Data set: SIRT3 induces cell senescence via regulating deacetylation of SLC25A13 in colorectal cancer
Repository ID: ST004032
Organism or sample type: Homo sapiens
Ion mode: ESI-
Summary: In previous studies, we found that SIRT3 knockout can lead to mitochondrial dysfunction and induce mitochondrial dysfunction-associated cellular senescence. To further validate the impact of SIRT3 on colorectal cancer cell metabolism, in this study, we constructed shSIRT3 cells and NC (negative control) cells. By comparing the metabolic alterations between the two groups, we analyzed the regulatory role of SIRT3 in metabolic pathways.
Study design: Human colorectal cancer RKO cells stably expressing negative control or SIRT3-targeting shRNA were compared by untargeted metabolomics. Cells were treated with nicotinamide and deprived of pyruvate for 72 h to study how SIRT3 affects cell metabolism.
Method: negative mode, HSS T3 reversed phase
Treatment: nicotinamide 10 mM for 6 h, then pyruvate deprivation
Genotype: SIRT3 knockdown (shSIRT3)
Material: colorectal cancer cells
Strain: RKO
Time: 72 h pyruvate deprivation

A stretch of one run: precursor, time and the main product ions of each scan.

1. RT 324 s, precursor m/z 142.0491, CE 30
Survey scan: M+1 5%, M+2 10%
small peaks at m/z 115.845 / 71.048 / 71.012.
mid-size peaks at m/z 99.043.
big peaks at m/z 142.049.

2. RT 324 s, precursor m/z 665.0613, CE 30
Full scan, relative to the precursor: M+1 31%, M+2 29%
mid-size peaks at m/z 391.966 / 360.996 / 358.987 / 341.983 / 326.007 / 314.997 / 262.943 / 262.923 / 256.966 / 231.953 / 215.941.
big peaks at m/z 665.062 / 359.994 / 230.952.

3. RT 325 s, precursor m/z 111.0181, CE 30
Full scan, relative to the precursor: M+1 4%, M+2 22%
small peaks at m/z 83.048 / 70.028 / 68.012 / 67.028 / 67.017.
big peaks at m/z 111.018.

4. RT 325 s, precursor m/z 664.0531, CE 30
mid-size peaks at m/z 664.061 / 391.966 / 326.007 / 314.997 / 262.943 / 262.923 / 256.966 / 237.019 / 232.944 / 215.941 / 214.933.
big peaks at m/z 359.994 / 358.987 / 230.952.

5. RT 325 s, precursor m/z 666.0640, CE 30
mid-size peaks at m/z 392.969 / 391.966 / 327.009 / 326.007 / 264.924 / 216.968.
big peaks at m/z 666.064 / 361.994 / 360.996 / 359.994 / 358.987 / 232.952 / 231.954 / 230.952.

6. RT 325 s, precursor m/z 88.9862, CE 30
small peaks at m/z 87.007.
mid-size peaks at m/z 71.012.
big peaks at m/z 88.986 / 60.991.

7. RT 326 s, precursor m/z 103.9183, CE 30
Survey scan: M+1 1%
small peaks at m/z 87.924 / 72.991 / 59.928 / 59.012.
mid-size peaks at m/z 75.007.
big peaks at m/z 103.918.

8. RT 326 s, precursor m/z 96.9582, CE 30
small peaks at m/z 79.955.
big peaks at m/z 96.958 / 78.957.

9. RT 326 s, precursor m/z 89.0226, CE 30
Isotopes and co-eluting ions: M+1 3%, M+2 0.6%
small peaks at m/z 87.007 / 71.012 / 59.012.
mid-size peaks at m/z 60.991.
big peaks at m/z 89.023.

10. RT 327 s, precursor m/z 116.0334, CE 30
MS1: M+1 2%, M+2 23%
small peaks at m/z 98.023 / 88.039 / 72.044 / 71.048.
mid-size peaks at m/z 116.033 / 99.924 / 99.007 / 74.023 / 59.012.
big peaks at m/z 73.028.

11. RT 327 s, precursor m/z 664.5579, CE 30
mid-size peaks at m/z 391.967 / 341.984 / 326.007 / 314.997 / 311.993 / 262.942 / 262.922 / 256.965 / 232.944 / 215.941 / 214.933.
big peaks at m/z 359.994 / 358.987 / 230.952.

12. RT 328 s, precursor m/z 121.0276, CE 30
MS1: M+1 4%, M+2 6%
small peaks at m/z 108.020 / 66.033.
mid-size peaks at m/z 94.028.
big peaks at m/z 121.028.

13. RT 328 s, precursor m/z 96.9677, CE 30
small peaks at m/z 79.956.
mid-size peaks at m/z 96.968.
big peaks at m/z 78.957.

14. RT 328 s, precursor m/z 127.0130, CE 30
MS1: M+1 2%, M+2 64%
small peaks at m/z 86.023 / 69.074.
mid-size peaks at m/z 84.044 / 83.048 / 82.028.
big peaks at m/z 127.013.

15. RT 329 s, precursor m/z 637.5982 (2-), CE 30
mid-size peaks at m/z 664.054 / 612.144 / 359.991 / 314.997 / 272.088 / 254.077 / 210.087 / 179.044 / 160.006 / 143.044 / 128.033.
big peaks at m/z 611.142 / 358.987 / 306.075.

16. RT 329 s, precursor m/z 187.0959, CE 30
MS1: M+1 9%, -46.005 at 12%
mid-size peaks at m/z 169.085 / 159.892 / 159.877 / 141.866 / 126.099 / 123.945 / 116.927 / 115.919 / 99.924 / 97.064 / 87.923 / 59.012.
big peaks at m/z 187.096 / 125.095.

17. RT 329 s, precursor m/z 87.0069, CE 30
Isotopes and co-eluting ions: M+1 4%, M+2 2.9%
small peaks at m/z 71.068 / 61.765 / 59.012.
mid-size peaks at m/z 68.265.
big peaks at m/z 87.007.

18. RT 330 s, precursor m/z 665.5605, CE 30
mid-size peaks at m/z 391.966 / 360.996 / 358.987 / 341.984 / 326.007 / 314.997 / 311.992 / 262.943 / 262.923 / 256.966 / 231.954 / 215.941.
big peaks at m/z 359.994 / 230.952.

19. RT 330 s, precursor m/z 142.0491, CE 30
mid-size peaks at m/z 113.823 / 99.043 / 98.578.
big peaks at m/z 142.049 / 96.834.

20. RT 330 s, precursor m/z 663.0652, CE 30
small peaks at m/z 356.991 / 312.978 / 281.008 / 271.007.
mid-size peaks at m/z 663.065 / 359.994 / 357.999 / 314.997 / 237.019 / 232.944 / 230.952 / 228.957 / 214.933.
big peaks at m/z 358.987.

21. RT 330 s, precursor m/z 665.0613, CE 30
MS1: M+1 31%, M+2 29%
mid-size peaks at m/z 391.966 / 360.996 / 358.987 / 341.983 / 326.007 / 314.997 / 311.992 / 262.943 / 262.923 / 256.965 / 215.940.
big peaks at m/z 665.061 / 359.994 / 230.952.

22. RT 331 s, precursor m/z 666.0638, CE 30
mid-size peaks at m/z 391.967 / 327.010 / 326.007 / 314.998 / 264.924 / 216.968.
big peaks at m/z 666.064 / 361.994 / 360.995 / 359.994 / 358.987 / 232.952 / 231.954 / 230.952.

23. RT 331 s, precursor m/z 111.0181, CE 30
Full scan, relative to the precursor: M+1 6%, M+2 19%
small peaks at m/z 83.048 / 83.012 / 68.012 / 67.028 / 62.973 / 53.007.
big peaks at m/z 111.018.

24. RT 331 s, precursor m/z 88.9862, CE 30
small peaks at m/z 59.012 / 51.035.
mid-size peaks at m/z 87.007 / 71.012.
big peaks at m/z 88.986 / 60.991.

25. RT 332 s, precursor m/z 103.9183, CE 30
small peaks at m/z 95.922 / 87.924 / 74.023 / 59.012.
mid-size peaks at m/z 75.007 / 72.991.
big peaks at m/z 103.918.

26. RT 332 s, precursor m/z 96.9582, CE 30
big peaks at m/z 96.958 / 78.957.

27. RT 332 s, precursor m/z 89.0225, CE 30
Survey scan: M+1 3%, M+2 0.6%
small peaks at m/z 87.007 / 71.012 / 59.012.
mid-size peaks at m/z 60.991.
big peaks at m/z 89.023.

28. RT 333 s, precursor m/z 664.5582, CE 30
small peaks at m/z 237.019.
mid-size peaks at m/z 647.053 / 391.966 / 341.984 / 326.007 / 314.997 / 262.943 / 262.924 / 256.968 / 215.941 / 214.933.
big peaks at m/z 359.994 / 358.987 / 230.952.

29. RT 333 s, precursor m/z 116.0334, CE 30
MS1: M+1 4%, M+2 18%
small peaks at m/z 98.023 / 88.038 / 74.023 / 72.044 / 71.048.
mid-size peaks at m/z 116.033 / 99.924 / 99.007 / 59.012.
big peaks at m/z 73.028.

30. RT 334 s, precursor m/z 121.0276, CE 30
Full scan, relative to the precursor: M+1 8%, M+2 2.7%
small peaks at m/z 108.020 / 93.033 / 66.033.
mid-size peaks at m/z 94.028.
big peaks at m/z 121.028.
